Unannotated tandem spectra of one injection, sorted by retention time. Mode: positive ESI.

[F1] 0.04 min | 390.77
148.91 = 100
166.69 = 46
260.45 = 10
278.65 = 72

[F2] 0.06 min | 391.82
148.90 = 100
166.64 = 45
259.52 = 5
260.42 = 24
278.05 = 6
278.70 = 71

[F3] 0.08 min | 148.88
107.01 = 16
112.84 = 6
116.28 = 7
120.41 = 9
130.26 = 3
148.78 = 100

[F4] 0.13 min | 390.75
112.18 = 4
148.90 = 100
166.65 = 50
260.24 = 16
278.64 = 74

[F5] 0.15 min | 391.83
148.86 = 100
166.65 = 50
260.32 = 29
278.05 = 4
278.67 = 85

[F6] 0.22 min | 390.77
112.61 = 4
148.87 = 100
166.69 = 46
259.91 = 7
260.54 = 10
278.65 = 61

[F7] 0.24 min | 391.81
148.88 = 96
166.67 = 51
259.61 = 4
260.39 = 30
278.61 = 100

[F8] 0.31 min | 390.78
148.89 = 100
166.63 = 40
260.36 = 14
278.62 = 57

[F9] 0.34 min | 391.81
148.90 = 100
166.65 = 53
260.36 = 37
278.62 = 89

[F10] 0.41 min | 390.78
148.87 = 100
166.67 = 46
260.41 = 14
278.63 = 68

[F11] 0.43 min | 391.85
148.87 = 100
166.69 = 35
259.53 = 4
260.40 = 31
278.62 = 88

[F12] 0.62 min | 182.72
126.65 = 15
154.67 = 100
182.77 = 13

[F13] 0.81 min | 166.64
92.69 = 21
104.93 = 29
110.56 = 33
120.68 = 42
138.86 = 19
148.87 = 100
166.46 = 24

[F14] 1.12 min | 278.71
148.92 = 49
166.50 = 39
176.62 = 26
201.47 = 8
203.33 = 5
204.57 = 100
260.79 = 6
278.59 = 4

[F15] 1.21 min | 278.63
148.61 = 12
166.72 = 100
203.60 = 14
204.45 = 62
206.03 = 10

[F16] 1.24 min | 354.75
267.01 = 53
284.63 = 100
354.73 = 13

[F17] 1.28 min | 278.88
148.76 = 26
156.57 = 5
182.81 = 6
202.36 = 6
203.78 = 10
204.53 = 100
224.76 = 11
249.66 = 6
264.53 = 4

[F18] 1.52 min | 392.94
113.69 = 6
148.86 = 96
149.88 = 39
150.75 = 5
166.70 = 39
167.70 = 18
260.20 = 20
260.91 = 19
261.52 = 48
278.71 = 37
279.69 = 100
280.60 = 11

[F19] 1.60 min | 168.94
94.53 = 36
108.94 = 12
112.67 = 6
122.78 = 10
141.06 = 16
150.71 = 100
169.02 = 34

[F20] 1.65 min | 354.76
266.64 = 22
268.76 = 5
284.63 = 100
354.57 = 44

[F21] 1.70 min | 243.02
126.63 = 10
160.91 = 6
200.53 = 12
242.89 = 100

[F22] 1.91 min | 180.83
104.83 = 100
110.66 = 17
120.78 = 49
122.61 = 47
134.75 = 24
144.10 = 10
162.86 = 95
180.95 = 100

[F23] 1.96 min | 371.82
258.59 = 10
284.56 = 4
354.76 = 100
355.72 = 75
372.12 = 9

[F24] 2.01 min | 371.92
146.51 = 9
240.37 = 7
258.40 = 11
284.78 = 7
354.74 = 76
355.72 = 100

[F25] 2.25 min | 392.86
112.63 = 6
113.49 = 6
148.92 = 100
149.93 = 55
166.04 = 7
166.70 = 49
167.67 = 32
258.70 = 4
260.13 = 26
261.32 = 30
278.66 = 51
279.71 = 90
280.62 = 8

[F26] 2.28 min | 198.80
44.12 = 30
100.72 = 25
110.76 = 9
127.42 = 15
148.57 = 5
152.28 = 31
155.66 = 8
162.80 = 14
165.37 = 6
166.51 = 58
180.70 = 100
198.71 = 45

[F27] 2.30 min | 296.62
165.94 = 46
182.10 = 18
182.74 = 19
190.90 = 20
232.66 = 100
238.52 = 12
245.76 = 20
250.64 = 33
253.02 = 30
268.52 = 13
270.41 = 47
278.06 = 28
278.84 = 62
285.28 = 33

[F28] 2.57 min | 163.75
88.69 = 18
102.80 = 21
104.70 = 16
106.66 = 88
117.47 = 20
119.62 = 50
130.73 = 50
131.48 = 49
133.44 = 73
144.66 = 15
148.61 = 72
149.55 = 100
157.08 = 13
163.74 = 23

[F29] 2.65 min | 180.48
84.33 = 6
104.81 = 16
105.68 = 10
116.63 = 7
122.90 = 29
126.41 = 6
144.45 = 5
147.53 = 17
149.10 = 45
162.53 = 100

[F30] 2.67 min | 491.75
266.53 = 100
352.25 = 24
369.91 = 7
378.75 = 94
379.68 = 31
395.91 = 22
396.87 = 9
419.36 = 10
492.10 = 27

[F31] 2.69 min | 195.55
132.64 = 5
136.66 = 4
138.54 = 23
148.44 = 6
162.55 = 100
163.56 = 94
166.81 = 13
176.82 = 39
179.26 = 13
180.51 = 61
181.47 = 16

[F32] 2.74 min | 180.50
54.70 = 9
104.70 = 43
105.82 = 9
106.80 = 7
136.76 = 10
147.49 = 9
149.18 = 27
152.45 = 43
162.63 = 100
165.69 = 12
166.54 = 7
167.29 = 17
178.78 = 9
180.88 = 17

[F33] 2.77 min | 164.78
104.61 = 8
106.82 = 4
117.65 = 7
119.05 = 16
120.60 = 13
131.79 = 30
132.62 = 96
133.62 = 7
138.50 = 9
148.86 = 10
150.27 = 100
164.52 = 29

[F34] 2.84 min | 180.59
104.64 = 67
117.93 = 7
119.49 = 6
122.53 = 56
139.97 = 21
147.62 = 18
148.84 = 31
149.59 = 25
152.61 = 22
161.84 = 6
162.72 = 100
165.58 = 45
166.60 = 43
180.82 = 43

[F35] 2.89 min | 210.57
104.55 = 22
126.63 = 15
148.86 = 100
166.76 = 14
168.94 = 17
177.57 = 21
182.79 = 11
187.29 = 5
189.39 = 10
193.11 = 26
196.46 = 10
210.76 = 84

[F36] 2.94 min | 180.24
94.89 = 7
95.71 = 5
104.14 = 16
110.66 = 19
119.29 = 9
122.76 = 12
136.96 = 13
138.55 = 6
147.63 = 48
149.16 = 16
152.78 = 14
162.67 = 100
165.65 = 22

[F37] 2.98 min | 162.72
100.03 = 10
106.57 = 49
116.40 = 23
118.72 = 55
129.42 = 22
130.56 = 33
131.46 = 14
134.00 = 12
134.79 = 8
144.95 = 30
145.76 = 17
148.50 = 45
152.35 = 11
162.93 = 100

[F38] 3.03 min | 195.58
120.53 = 23
133.79 = 6
134.85 = 17
149.51 = 5
162.70 = 41
163.60 = 99
166.74 = 15
176.69 = 38
177.53 = 24
180.37 = 40
181.40 = 100
189.66 = 14

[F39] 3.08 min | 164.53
89.72 = 10
105.36 = 21
117.50 = 7
119.91 = 8
120.69 = 15
131.60 = 34
132.65 = 100
133.53 = 51
136.77 = 10
138.47 = 8
145.83 = 9
149.61 = 68
150.48 = 86
164.71 = 14

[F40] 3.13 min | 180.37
95.83 = 13
103.43 = 15
104.82 = 14
106.50 = 6
120.87 = 4
122.79 = 29
134.61 = 14
147.51 = 9
148.78 = 9
149.73 = 19
162.75 = 100
166.85 = 12

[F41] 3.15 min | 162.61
100.77 = 12
102.67 = 9
106.59 = 21
116.58 = 15
118.67 = 37
124.49 = 10
129.81 = 22
130.81 = 44
131.80 = 44
134.74 = 27
143.87 = 17
144.71 = 44
148.24 = 100
162.87 = 81

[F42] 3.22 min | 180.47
104.86 = 49
110.68 = 5
120.96 = 9
124.82 = 7
135.66 = 7
147.37 = 11
149.53 = 43
162.67 = 100
164.68 = 9
165.29 = 5
166.49 = 8
168.80 = 5
180.65 = 36

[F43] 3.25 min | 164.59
88.43 = 11
89.92 = 9
104.70 = 19
112.48 = 9
119.84 = 9
122.63 = 14
131.52 = 43
132.67 = 96
133.52 = 25
134.36 = 10
136.55 = 12
149.65 = 100
150.60 = 39
164.83 = 42

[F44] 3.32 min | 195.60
120.82 = 6
148.73 = 4
158.96 = 7
162.67 = 41
163.69 = 100
166.06 = 7
176.65 = 9
180.53 = 18
181.31 = 55
182.02 = 7

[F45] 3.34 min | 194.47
138.70 = 5
161.58 = 70
162.64 = 13
176.61 = 8
179.50 = 100
180.69 = 21
194.81 = 5

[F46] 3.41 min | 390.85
148.89 = 100
166.66 = 52
260.51 = 18
278.62 = 73

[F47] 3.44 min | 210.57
108.68 = 12
120.71 = 8
148.81 = 100
152.72 = 25
163.17 = 5
166.73 = 15
177.76 = 35
178.68 = 7
184.23 = 12
192.54 = 78
193.18 = 17
195.48 = 85
196.56 = 6
210.65 = 11

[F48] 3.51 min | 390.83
148.85 = 100
166.66 = 37
260.35 = 13
278.66 = 58

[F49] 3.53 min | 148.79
102.51 = 8
105.90 = 4
116.51 = 100
119.65 = 7
120.73 = 12
122.77 = 4
129.88 = 5
130.55 = 8
131.91 = 4
134.34 = 69
147.22 = 11
148.84 = 33

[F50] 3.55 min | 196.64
69.85 = 5
112.89 = 8
160.73 = 7
163.60 = 100
164.76 = 16
168.81 = 5
178.50 = 8
179.94 = 4
181.36 = 40

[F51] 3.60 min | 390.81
112.61 = 5
148.88 = 100
166.65 = 54
259.26 = 5
260.36 = 15
278.64 = 62

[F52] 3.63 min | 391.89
148.91 = 89
166.63 = 48
259.43 = 5
260.40 = 35
278.65 = 100

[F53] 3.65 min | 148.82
84.72 = 4
92.50 = 4
102.59 = 5
116.55 = 100
130.65 = 18
134.37 = 20
148.82 = 62

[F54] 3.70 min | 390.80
112.54 = 5
148.89 = 100
166.65 = 51
260.46 = 18
278.67 = 79

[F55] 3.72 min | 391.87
148.88 = 100
149.96 = 5
166.66 = 49
260.38 = 25
278.65 = 87

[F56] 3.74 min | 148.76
72.68 = 8
101.75 = 9
104.78 = 4
116.57 = 100
120.81 = 7
130.53 = 18
131.88 = 6
134.39 = 64
148.79 = 52

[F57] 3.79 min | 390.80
112.57 = 6
148.88 = 100
166.60 = 48
259.86 = 6
260.54 = 18
278.60 = 79

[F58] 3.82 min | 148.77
116.52 = 100
119.72 = 5
120.99 = 6
130.42 = 5
134.40 = 68
138.28 = 8
148.91 = 36

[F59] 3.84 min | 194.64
88.71 = 5
158.98 = 6
161.61 = 85
162.57 = 18
176.82 = 19
178.59 = 17
179.49 = 100
180.55 = 4

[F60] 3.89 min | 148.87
92.78 = 8
116.46 = 100
119.51 = 7
120.89 = 5
127.38 = 5
129.50 = 29
134.52 = 28
138.55 = 10
147.28 = 8
148.86 = 73

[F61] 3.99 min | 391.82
112.48 = 8
148.90 = 100
166.61 = 45
259.54 = 10
260.42 = 23
277.78 = 7
278.65 = 91

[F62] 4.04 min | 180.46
104.47 = 14
105.74 = 5
119.70 = 7
122.73 = 26
137.20 = 13
138.70 = 10
144.30 = 18
147.92 = 10
149.29 = 41
153.32 = 9
162.66 = 100
165.49 = 15
166.55 = 6
180.74 = 28

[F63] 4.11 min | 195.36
152.65 = 17
161.79 = 7
162.74 = 100
163.68 = 8
166.67 = 8
176.65 = 21
179.37 = 5
180.49 = 44
181.39 = 8
193.61 = 10

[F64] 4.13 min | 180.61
104.65 = 43
105.82 = 6
120.63 = 19
122.18 = 16
136.72 = 7
145.46 = 19
147.78 = 11
148.62 = 10
149.54 = 9
152.55 = 18
161.90 = 11
162.73 = 100
165.53 = 8
166.31 = 9

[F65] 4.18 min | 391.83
148.88 = 98
166.64 = 39
260.30 = 32
278.62 = 100

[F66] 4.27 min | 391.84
112.43 = 7
148.87 = 100
166.64 = 47
260.38 = 32
278.67 = 84

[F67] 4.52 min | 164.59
104.79 = 19
106.39 = 7
120.79 = 5
131.42 = 37
132.58 = 100
133.63 = 61
136.70 = 18
149.60 = 66
150.50 = 65
164.64 = 45

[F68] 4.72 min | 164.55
101.56 = 7
104.93 = 13
106.53 = 8
117.57 = 8
122.73 = 19
131.63 = 57
132.70 = 100
133.59 = 49
134.89 = 6
135.91 = 8
142.51 = 6
149.73 = 87
150.56 = 13
164.90 = 14

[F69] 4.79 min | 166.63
104.78 = 90
106.89 = 17
120.06 = 17
120.84 = 49
121.81 = 5
122.90 = 24
132.99 = 24
134.61 = 30
135.77 = 10
148.72 = 65
151.66 = 31
152.48 = 46
165.05 = 15
166.70 = 100

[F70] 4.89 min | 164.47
71.50 = 14
89.71 = 10
104.56 = 10
106.07 = 5
107.69 = 7
118.84 = 12
120.62 = 8
131.65 = 100
132.53 = 85
133.49 = 51
134.68 = 11
149.44 = 64
150.45 = 64
164.67 = 39

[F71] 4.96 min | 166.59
80.47 = 10
83.84 = 8
104.71 = 32
119.72 = 48
122.77 = 8
124.41 = 7
132.51 = 6
134.70 = 28
135.78 = 14
138.45 = 28
148.73 = 100
152.54 = 28
166.74 = 14

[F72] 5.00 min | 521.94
221.56 = 8
297.68 = 10
351.30 = 15
365.34 = 11
373.89 = 8
395.53 = 89
407.48 = 7
409.73 = 100
422.04 = 8
474.71 = 14
476.71 = 7
492.78 = 24

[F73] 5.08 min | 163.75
88.68 = 17
104.98 = 27
106.70 = 100
117.56 = 30
121.94 = 13
130.61 = 51
131.55 = 67
133.55 = 69
135.12 = 15
144.24 = 18
144.89 = 22
148.58 = 19
149.54 = 77
163.87 = 24

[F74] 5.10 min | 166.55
71.48 = 24
104.78 = 77
106.94 = 10
119.86 = 69
120.54 = 10
122.77 = 11
133.70 = 32
134.55 = 31
147.43 = 8
148.80 = 100
151.24 = 29
152.34 = 56
162.40 = 49
166.88 = 22

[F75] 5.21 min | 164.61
80.67 = 6
107.06 = 8
117.44 = 7
131.54 = 32
132.56 = 100
133.51 = 32
134.52 = 7
136.56 = 7
138.50 = 6
146.90 = 6
148.92 = 7
149.71 = 63
150.51 = 95
164.64 = 32

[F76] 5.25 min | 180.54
93.58 = 5
104.83 = 5
119.72 = 12
138.73 = 4
148.62 = 7
162.64 = 100
165.67 = 14

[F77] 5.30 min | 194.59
102.81 = 7
104.55 = 6
134.68 = 8
150.58 = 7
156.68 = 4
161.56 = 71
162.54 = 14
166.67 = 29
176.01 = 17
176.80 = 5
178.49 = 6
179.58 = 100
180.49 = 7
194.73 = 31

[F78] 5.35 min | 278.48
148.94 = 61
166.67 = 15
178.90 = 7
203.98 = 100
204.66 = 22
221.86 = 27
231.62 = 18
245.38 = 6
248.98 = 13
250.54 = 14
260.66 = 11
264.77 = 16

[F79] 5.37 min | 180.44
75.64 = 10
104.80 = 26
105.70 = 8
122.90 = 10
133.75 = 11
139.16 = 19
147.99 = 16
149.24 = 11
152.74 = 15
162.55 = 100
165.55 = 14
166.52 = 28
170.63 = 10
180.74 = 57

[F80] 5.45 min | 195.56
148.82 = 6
162.73 = 16
163.54 = 100
176.65 = 10
178.71 = 21
180.31 = 34
181.39 = 45
195.52 = 9

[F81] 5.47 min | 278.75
123.99 = 7
148.73 = 55
149.36 = 8
166.57 = 32
180.79 = 6
203.46 = 6
204.48 = 100
215.29 = 8
234.70 = 13
250.84 = 7
259.88 = 27
260.69 = 15

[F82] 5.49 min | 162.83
89.73 = 6
100.73 = 23
102.59 = 3
106.74 = 23
118.59 = 18
130.45 = 18
131.29 = 6
134.03 = 7
134.97 = 1
144.36 = 4
147.97 = 14
148.83 = 2
162.82 = 100

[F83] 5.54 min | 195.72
82.61 = 4
132.77 = 10
162.62 = 7
163.60 = 100
176.94 = 9
181.15 = 49
181.79 = 15
195.68 = 9

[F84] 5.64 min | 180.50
104.79 = 17
118.61 = 21
122.70 = 46
134.59 = 12
147.77 = 35
148.78 = 27
149.48 = 34
152.35 = 15
161.72 = 12
162.84 = 100
163.86 = 17
165.48 = 28
166.24 = 63
180.82 = 40

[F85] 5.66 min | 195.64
132.65 = 13
162.80 = 43
163.62 = 100
166.10 = 23
176.52 = 18
177.79 = 5
180.25 = 33
181.38 = 86
195.94 = 8

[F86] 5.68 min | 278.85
148.71 = 65
166.68 = 38
202.31 = 5
204.60 = 100
210.34 = 7
232.60 = 5
249.82 = 7
261.07 = 9
262.04 = 10
263.74 = 7

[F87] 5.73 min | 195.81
162.64 = 16
163.64 = 100
176.67 = 9
178.79 = 6
181.29 = 52

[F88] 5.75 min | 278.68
100.53 = 7
115.62 = 10
148.84 = 56
149.48 = 6
166.58 = 29
201.83 = 8
204.51 = 100
218.74 = 6
220.53 = 16
231.09 = 12
260.65 = 7
264.02 = 26
266.02 = 8

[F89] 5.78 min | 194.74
88.21 = 8
116.67 = 4
161.59 = 80
162.62 = 57
166.29 = 11
174.80 = 8
176.54 = 20
179.45 = 100
180.50 = 29
187.65 = 8
194.79 = 22

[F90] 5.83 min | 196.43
163.59 = 100
164.47 = 5
172.06 = 5
180.86 = 15
181.52 = 27

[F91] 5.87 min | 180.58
96.68 = 7
102.59 = 9
104.93 = 7
106.20 = 7
122.68 = 30
124.68 = 14
134.79 = 8
148.55 = 14
150.58 = 8
152.81 = 10
162.82 = 100
164.22 = 8
165.94 = 14
180.55 = 28

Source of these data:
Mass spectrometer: LCQ Advantage
Treatment: untreated
Run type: medium control
Dataset: Biofilm inhibitor taurolithocholic acid alters colony morphology, specialized metabolism, and virulence of Pseudomonas aeruginosa
MassIVE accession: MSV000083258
